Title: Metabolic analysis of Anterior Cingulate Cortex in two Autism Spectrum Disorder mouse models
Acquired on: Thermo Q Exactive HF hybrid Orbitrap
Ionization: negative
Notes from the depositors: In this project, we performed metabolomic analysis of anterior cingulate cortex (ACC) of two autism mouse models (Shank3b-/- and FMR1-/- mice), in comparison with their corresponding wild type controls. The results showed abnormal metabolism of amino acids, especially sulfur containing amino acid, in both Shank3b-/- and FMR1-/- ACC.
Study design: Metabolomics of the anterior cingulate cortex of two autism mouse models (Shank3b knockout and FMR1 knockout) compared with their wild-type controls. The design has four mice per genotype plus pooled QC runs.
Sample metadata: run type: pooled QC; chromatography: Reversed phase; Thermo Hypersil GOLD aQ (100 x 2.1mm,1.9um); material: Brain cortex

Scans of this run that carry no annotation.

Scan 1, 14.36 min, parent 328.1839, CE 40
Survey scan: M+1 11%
106.983 1
184.017 1
185.007 21
186.011 16
264.073 1
302.274 3
302.315 2
328.185 100

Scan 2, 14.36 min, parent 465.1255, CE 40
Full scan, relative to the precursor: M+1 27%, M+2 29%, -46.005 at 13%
99.926 12
116.929 98
142.926 18
233.913 12
251.924 25
302.303 20
406.097 13
421.119 69
447.230 11
465.127 100

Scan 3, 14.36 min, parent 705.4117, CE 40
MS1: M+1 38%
62.029 9
79.958 11
83.067 9
96.960 61
253.867 9
323.072 9
705.411 100

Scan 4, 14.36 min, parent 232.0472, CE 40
59.014 7
87.007 9
113.049 7
142.925 23
143.926 23
207.897 7
209.177 6
232.047 100

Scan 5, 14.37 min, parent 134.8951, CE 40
52.958 1
73.076 1
85.895 1
99.926 5
120.977 2
134.895 100

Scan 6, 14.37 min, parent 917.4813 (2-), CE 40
126.056 4
142.051 4
154.052 3
290.089 22
302.298 6
325.185 5
553.498 3
917.480 100
1544.880 13
1545.861 9

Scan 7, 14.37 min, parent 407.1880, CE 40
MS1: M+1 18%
78.959 7
115.920 2
152.996 11
183.012 34
325.141 3
325.185 100
388.936 2

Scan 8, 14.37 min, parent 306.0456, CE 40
130.018 21
131.014 28
174.025 85
174.155 14
175.021 60
249.999 13
288.034 100
302.290 29
306.045 22

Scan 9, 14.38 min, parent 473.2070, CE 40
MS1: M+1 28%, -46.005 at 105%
112.069 29
168.964 59
227.987 34
228.929 45
285.327 33
302.298 100
350.284 30
383.163 53
413.180 32
423.115 47

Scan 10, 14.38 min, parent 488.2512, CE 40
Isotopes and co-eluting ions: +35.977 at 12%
126.887 11
130.018 42
131.014 37
288.702 14
357.225 22
444.245 18
488.250 100

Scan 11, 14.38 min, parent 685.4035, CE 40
78.959 100
152.996 16
155.903 13
193.052 10
302.283 11
314.956 12
363.151 22
381.161 63
625.188 56
625.381 43

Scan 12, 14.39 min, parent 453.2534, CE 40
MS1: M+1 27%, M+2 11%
59.014 100
118.076 9
183.013 16
205.162 12
302.291 11
325.184 30
393.230 23

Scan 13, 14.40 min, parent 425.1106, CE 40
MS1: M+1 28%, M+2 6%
99.926 94
115.921 5
116.929 2
183.013 10
218.976 15
282.938 4
325.185 5
339.164 2
361.149 35
425.110 100

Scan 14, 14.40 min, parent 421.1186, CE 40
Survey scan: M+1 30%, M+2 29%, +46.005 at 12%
99.926 11
177.903 6
233.911 17
234.920 12
236.862 13
237.870 20
251.923 29
261.943 8
406.095 7
421.118 100

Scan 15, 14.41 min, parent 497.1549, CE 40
243.866 20
252.985 31
302.275 36
302.316 34
333.907 16
393.143 23
437.136 100
452.402 16

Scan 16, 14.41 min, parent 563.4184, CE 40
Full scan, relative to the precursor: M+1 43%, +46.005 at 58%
110.964 11
142.926 22
227.202 100
484.400 12

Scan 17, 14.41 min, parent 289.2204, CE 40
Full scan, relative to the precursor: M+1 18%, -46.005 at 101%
101.139 100
127.154 67
179.969 77

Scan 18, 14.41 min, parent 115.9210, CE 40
99.926 38
100.926 1
115.921 100

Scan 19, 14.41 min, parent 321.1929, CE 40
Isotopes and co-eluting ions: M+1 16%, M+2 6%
74.991 4
76.970 46
94.981 7
134.994 5
150.989 9
152.969 4
287.151 6
303.182 43
305.162 7
321.193 100

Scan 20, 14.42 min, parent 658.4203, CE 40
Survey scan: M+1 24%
73.041 13
165.105 16
194.093 13
209.094 14
267.922 12
302.281 29
346.957 13
505.938 13
609.576 12
658.419 100

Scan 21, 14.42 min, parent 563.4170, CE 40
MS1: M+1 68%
53.927 12
142.926 31
201.250 16
227.202 100
302.296 30
506.369 16

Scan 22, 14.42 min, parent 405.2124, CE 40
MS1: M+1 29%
59.014 57
87.948 26
143.093 27
227.201 52
302.300 80
391.200 58
405.210 100

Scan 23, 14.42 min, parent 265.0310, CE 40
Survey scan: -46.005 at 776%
69.096 11
96.960 27
109.089 11
131.014 23
133.010 100
172.943 16
221.025 19
265.031 38

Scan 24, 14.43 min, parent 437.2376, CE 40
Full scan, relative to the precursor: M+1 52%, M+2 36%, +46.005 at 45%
78.959 68
96.962 59
99.926 100
123.954 56
127.164 65
220.265 72
243.867 59
302.278 71
326.959 58
364.020 58

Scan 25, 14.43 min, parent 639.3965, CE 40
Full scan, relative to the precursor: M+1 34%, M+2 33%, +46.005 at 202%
78.959 14
90.068 6
302.295 21
363.151 23
381.852 7
395.175 100
565.562 7
618.780 8
639.404 32

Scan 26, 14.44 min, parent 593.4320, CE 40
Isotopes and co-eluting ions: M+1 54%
70.102 32
78.959 50
214.095 25
261.000 30
302.297 100

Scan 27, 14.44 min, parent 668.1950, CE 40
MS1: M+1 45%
78.959 86
152.996 46
189.150 19
196.895 100
297.054 19
302.292 72
327.311 18
481.234 20
588.177 19
606.197 16

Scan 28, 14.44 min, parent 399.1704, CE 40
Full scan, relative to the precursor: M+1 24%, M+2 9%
154.909 1
154.948 100
154.978 2
172.958 8
363.149 1
365.129 1
381.160 3
383.139 2
399.171 10

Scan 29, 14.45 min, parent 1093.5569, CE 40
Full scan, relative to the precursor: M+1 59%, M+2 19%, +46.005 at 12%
78.959 67
96.970 5
152.996 100
267.874 4
302.302 6
481.237 58
568.270 38
689.081 5
947.066 5
953.822 4

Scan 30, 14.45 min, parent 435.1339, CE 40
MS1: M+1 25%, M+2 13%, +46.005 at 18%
57.011 6
79.958 8
233.913 11
236.863 7
237.871 20
265.939 15
302.274 12
302.314 9
405.125 18
435.133 100

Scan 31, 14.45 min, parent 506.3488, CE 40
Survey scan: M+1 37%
64.938 72
105.067 65
139.069 60
302.278 100
302.313 79

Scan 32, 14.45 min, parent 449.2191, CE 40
58.057 21
61.902 23
144.096 28
240.984 21
449.220 100

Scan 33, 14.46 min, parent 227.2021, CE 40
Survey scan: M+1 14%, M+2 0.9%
227.138 1
227.202 100
227.255 1
227.275 1

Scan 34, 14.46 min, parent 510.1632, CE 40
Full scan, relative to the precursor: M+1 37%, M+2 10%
79.958 14
99.926 14
115.921 80
116.929 100
149.987 8
164.896 17
408.223 6
492.155 25
506.133 20
510.161 24

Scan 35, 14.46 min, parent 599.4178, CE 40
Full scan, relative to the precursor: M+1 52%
78.959 23
152.997 19
159.801 13
275.781 15
277.218 100
506.043 14

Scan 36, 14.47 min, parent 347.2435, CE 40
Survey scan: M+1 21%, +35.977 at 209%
59.014 100
80.966 58
82.961 78
137.911 36
212.779 38
302.280 98

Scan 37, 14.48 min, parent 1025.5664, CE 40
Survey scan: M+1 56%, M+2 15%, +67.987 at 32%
78.959 48
140.012 10
196.039 15
206.980 10
303.234 44
327.234 24
403.253 9
442.907 10
500.278 79
524.279 100

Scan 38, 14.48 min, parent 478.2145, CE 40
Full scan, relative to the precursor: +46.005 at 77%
78.959 20
116.930 11
208.992 9
224.071 11
233.991 17
253.218 100
302.288 31
385.375 10
478.214 68

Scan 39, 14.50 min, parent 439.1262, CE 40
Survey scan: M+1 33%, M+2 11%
99.926 68
115.922 5
183.013 11
218.975 6
302.296 5
337.179 5
375.168 20
399.164 4
439.127 100

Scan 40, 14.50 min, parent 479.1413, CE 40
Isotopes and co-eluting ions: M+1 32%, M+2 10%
78.959 41
99.927 24
116.929 100
234.988 62
242.281 21
253.219 63
254.221 32
435.135 38
438.889 22
479.139 92

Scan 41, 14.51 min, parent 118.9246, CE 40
99.926 2
101.924 4
118.925 100

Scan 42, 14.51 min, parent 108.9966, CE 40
60.975 6
64.993 2
76.970 100
90.986 7
94.981 28
108.997 36

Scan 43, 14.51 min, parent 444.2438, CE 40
222.048 6
302.279 13
302.313 7
444.244 100

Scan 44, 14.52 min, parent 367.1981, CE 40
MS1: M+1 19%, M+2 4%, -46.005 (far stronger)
120.977 34
141.888 21
220.266 22
237.915 22
302.290 100
321.147 21

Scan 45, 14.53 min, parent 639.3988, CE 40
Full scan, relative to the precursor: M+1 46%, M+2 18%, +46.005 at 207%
99.112 4
138.074 5
206.135 5
212.847 6
298.708 5
302.286 8
363.152 37
395.175 100
443.077 5
639.396 26

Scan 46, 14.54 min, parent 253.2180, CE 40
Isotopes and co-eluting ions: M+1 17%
253.157 1
253.168 1
253.218 100
253.285 1

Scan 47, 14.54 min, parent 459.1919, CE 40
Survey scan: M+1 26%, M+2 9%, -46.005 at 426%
154.948 100
156.051 26
165.941 25
209.076 26
214.915 44
302.283 78
399.168 44
441.127 41

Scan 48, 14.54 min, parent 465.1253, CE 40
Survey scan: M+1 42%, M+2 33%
59.014 16
116.929 88
142.925 11
233.911 13
234.920 14
251.923 28
302.272 20
302.314 14
421.120 60
465.127 100

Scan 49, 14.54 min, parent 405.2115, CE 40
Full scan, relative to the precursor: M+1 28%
139.964 14
221.989 14
323.190 31
325.210 16
348.406 14
391.198 58
405.213 100

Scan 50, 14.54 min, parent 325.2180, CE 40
78.967 26
85.030 30
183.012 100
209.172 23
217.135 19
222.045 20
302.273 34
302.308 28
307.186 37

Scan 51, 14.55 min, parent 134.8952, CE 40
99.926 6
120.978 3
134.895 100

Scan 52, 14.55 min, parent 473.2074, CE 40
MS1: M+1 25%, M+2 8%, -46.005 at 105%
129.912 40
168.964 90
172.957 35
228.930 60
302.301 100
322.867 33
342.747 34
361.373 37
406.701 35
413.187 37

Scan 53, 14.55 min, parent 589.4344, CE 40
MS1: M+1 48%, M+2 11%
54.014 14
78.959 19
164.024 13
222.195 13
253.219 100
269.269 14
302.278 46

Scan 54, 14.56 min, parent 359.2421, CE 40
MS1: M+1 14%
105.017 100
149.127 27
157.156 28
253.217 76
302.279 59

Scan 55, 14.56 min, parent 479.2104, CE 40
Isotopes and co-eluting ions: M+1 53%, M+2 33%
78.959 12
80.960 7
115.921 8
116.929 30
149.115 8
234.987 22
274.130 7
397.257 8
421.121 9
479.211 100

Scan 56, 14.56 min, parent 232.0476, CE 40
59.014 21
99.926 10
142.925 23
226.220 9
232.047 100

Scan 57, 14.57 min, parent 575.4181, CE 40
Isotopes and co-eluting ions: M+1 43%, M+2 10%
253.218 100
302.296 2

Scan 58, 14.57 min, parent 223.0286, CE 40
74.991 16
93.001 6
149.010 12
177.902 1
206.998 4
223.029 100

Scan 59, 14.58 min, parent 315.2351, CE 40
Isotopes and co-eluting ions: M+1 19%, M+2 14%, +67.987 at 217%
87.905 30
117.861 29
172.942 33
181.847 28
295.865 28
302.302 100

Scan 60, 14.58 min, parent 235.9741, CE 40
59.014 100
60.017 2
191.985 8
208.951 3
235.974 5

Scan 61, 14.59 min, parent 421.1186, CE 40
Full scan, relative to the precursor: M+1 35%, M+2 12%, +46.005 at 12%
99.926 9
233.911 15
234.919 11
236.862 12
237.871 20
251.922 28
261.943 9
339.201 24
406.095 8
421.118 100

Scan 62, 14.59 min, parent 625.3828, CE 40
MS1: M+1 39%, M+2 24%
78.959 3
172.948 2
210.957 5
212.935 3
363.150 33
365.129 11
381.160 100
381.217 2
609.348 2
625.381 23

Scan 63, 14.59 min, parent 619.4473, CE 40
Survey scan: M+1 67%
59.014 53
85.116 20
152.997 21
297.242 100
302.313 40
314.150 18
365.201 39
372.325 18
524.825 18
571.705 18

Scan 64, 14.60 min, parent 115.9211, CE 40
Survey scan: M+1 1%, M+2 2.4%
99.926 39
99.947 1
100.926 1
115.921 100

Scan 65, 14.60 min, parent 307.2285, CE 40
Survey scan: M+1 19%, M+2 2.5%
96.960 1
175.022 1
253.218 2
289.033 1
302.294 1
307.228 100

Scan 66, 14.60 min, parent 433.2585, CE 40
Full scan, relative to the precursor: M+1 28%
78.959 57
105.017 7
152.996 100
189.035 7
283.245 11
302.295 19
327.233 18
342.901 7
353.816 7
368.303 7

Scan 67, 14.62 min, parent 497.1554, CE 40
74.016 11
154.947 12
199.197 13
239.909 11
243.865 17
252.982 35
302.305 27
410.109 15
437.135 100

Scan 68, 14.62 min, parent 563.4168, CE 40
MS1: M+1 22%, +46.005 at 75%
56.006 13
142.926 24
241.217 100
299.274 16
302.300 22

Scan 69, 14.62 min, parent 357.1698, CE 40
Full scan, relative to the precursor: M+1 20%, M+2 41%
101.129 28
115.921 35
201.005 26
302.285 100

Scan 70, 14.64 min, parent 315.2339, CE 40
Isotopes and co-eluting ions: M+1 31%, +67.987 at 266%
60.420 9
81.655 10
116.419 10
158.845 11
198.562 10
271.245 18
315.232 100

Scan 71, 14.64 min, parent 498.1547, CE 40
57.914 18
209.922 20
285.173 18
302.290 68
414.134 27
421.120 20
438.135 62
456.142 100
456.523 18
480.205 21

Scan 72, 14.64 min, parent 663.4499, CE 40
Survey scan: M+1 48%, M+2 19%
59.014 12
62.935 5
283.243 43
302.307 14
327.233 100
362.689 6
595.493 6

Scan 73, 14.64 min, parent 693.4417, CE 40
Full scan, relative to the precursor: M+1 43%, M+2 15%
59.014 5
119.981 5
120.978 41
138.988 12
283.244 21
302.306 4
327.234 44
347.191 4
364.203 7
365.200 100

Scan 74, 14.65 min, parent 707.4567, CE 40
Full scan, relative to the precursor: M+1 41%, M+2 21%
133.997 15
134.993 84
153.003 22
283.244 44
302.304 36
327.233 100
339.199 25
347.189 17
365.199 47
379.216 99

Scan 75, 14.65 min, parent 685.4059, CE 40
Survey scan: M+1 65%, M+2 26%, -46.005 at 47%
73.100 7
78.959 7
207.142 7
302.296 31
363.149 40
381.160 100
423.113 10
441.129 13
475.463 8
625.381 51

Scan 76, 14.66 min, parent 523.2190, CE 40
78.959 15
116.929 17
131.015 12
152.996 40
278.996 14
391.197 25
409.207 18
436.255 12
505.207 100
523.217 18

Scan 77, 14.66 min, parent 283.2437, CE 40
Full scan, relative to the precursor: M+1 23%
65.040 1
67.055 1
93.071 1
107.087 2
115.056 2
117.071 2
177.165 1
191.181 2
229.197 3
283.242 100

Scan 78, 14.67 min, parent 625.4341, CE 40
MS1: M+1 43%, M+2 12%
59.014 4
205.197 1
210.955 2
259.243 7
303.233 100
363.150 9
365.129 2
381.160 26

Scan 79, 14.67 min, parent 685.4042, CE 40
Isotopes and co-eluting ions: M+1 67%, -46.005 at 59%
80.972 6
185.133 7
231.733 7
302.977 6
363.149 25
365.124 9
381.161 100
436.854 6
441.127 10
625.384 65

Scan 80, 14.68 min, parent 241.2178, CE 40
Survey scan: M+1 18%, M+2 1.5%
241.145 1
241.156 1
241.218 100
241.263 1
241.276 1

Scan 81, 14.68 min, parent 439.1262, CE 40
99.926 97
115.921 4
183.013 10
218.976 15
302.275 8
302.316 6
303.233 8
375.163 27
425.220 10
439.126 100

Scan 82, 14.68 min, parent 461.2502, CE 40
59.014 38
132.013 18
133.010 100
229.197 11
282.054 10
283.244 39
327.233 91
328.238 20

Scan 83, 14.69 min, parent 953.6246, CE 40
78.959 11
209.928 8
255.235 8
327.234 14
363.151 40
365.125 9
381.160 100
622.329 8
625.382 85
808.837 9

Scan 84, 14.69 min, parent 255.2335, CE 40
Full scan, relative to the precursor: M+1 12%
63.808 1
255.234 100

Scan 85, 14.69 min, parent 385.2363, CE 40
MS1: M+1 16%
59.014 30
131.083 2
140.854 1
259.244 8
302.303 3
303.193 3
303.233 100
304.236 1
385.239 26

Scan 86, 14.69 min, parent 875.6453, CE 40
85.105 15
247.171 14
280.888 15
283.244 39
302.296 34
321.120 15
327.235 100

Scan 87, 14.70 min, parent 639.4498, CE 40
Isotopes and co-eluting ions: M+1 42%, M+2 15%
59.014 5
101.133 2
208.981 2
259.245 6
303.233 100
303.274 3
304.236 3
363.150 15
379.142 2
395.176 41

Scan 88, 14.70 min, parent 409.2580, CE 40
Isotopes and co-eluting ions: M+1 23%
59.014 49
78.959 35
105.017 35
127.051 8
152.996 81
283.243 20
302.282 14
303.234 100
304.237 12
327.234 42

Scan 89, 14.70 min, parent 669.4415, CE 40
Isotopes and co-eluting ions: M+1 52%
59.014 5
118.946 3
119.982 3
120.977 40
138.988 9
303.233 46
347.190 4
364.204 5
365.200 100
398.902 4

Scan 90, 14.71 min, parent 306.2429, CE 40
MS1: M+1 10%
59.014 3
60.017 2
61.018 3
174.025 1
175.021 3
260.247 4
262.254 6
288.034 2
302.293 1
306.243 100

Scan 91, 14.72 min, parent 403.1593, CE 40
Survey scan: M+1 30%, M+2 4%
99.926 100
100.934 3
115.921 48
116.929 62
127.958 2
253.019 3
266.026 2
385.149 4
399.128 3
403.159 33

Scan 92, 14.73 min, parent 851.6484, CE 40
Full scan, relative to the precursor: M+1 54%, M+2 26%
59.014 3
78.959 3
259.244 6
302.268 3
302.309 4
303.233 100
303.274 2
444.888 2
451.525 2
607.375 3

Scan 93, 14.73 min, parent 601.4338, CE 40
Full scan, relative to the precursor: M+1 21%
59.959 2
68.090 2
95.876 2
279.234 100
302.290 11
521.431 2

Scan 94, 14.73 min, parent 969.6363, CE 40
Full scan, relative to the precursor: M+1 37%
148.831 3
259.247 4
302.267 5
302.308 11
303.232 20
304.237 6
381.030 3
969.635 100

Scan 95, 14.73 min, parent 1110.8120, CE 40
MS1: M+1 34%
78.959 5
259.244 4
281.250 20
303.192 3
303.233 100
303.274 3
396.879 2
506.327 4
792.556 47
856.218 2

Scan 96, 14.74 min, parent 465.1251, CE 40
59.014 15
99.927 10
116.929 81
142.925 15
234.919 16
251.923 29
302.301 14
303.233 10
421.118 74
465.126 100

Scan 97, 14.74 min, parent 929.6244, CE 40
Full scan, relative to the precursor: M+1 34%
78.960 5
115.041 3
210.956 6
291.780 4
303.233 23
304.236 4
363.150 38
365.128 10
381.160 100
625.383 90

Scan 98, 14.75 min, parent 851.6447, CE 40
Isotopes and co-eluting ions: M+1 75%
59.014 4
62.945 2
126.164 2
259.244 5
280.138 2
302.287 9
303.233 100
303.274 4
396.112 2
485.278 2

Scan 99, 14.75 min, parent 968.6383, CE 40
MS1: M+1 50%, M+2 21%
98.874 6
114.959 6
114.968 5
138.049 5
292.283 5
303.233 21
304.235 6
795.816 5
800.562 6
968.634 100

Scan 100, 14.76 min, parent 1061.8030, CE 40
115.921 30
255.234 61
279.235 44
302.280 26
303.234 100
304.238 33
357.907 19
601.986 19
742.541 35
743.540 58
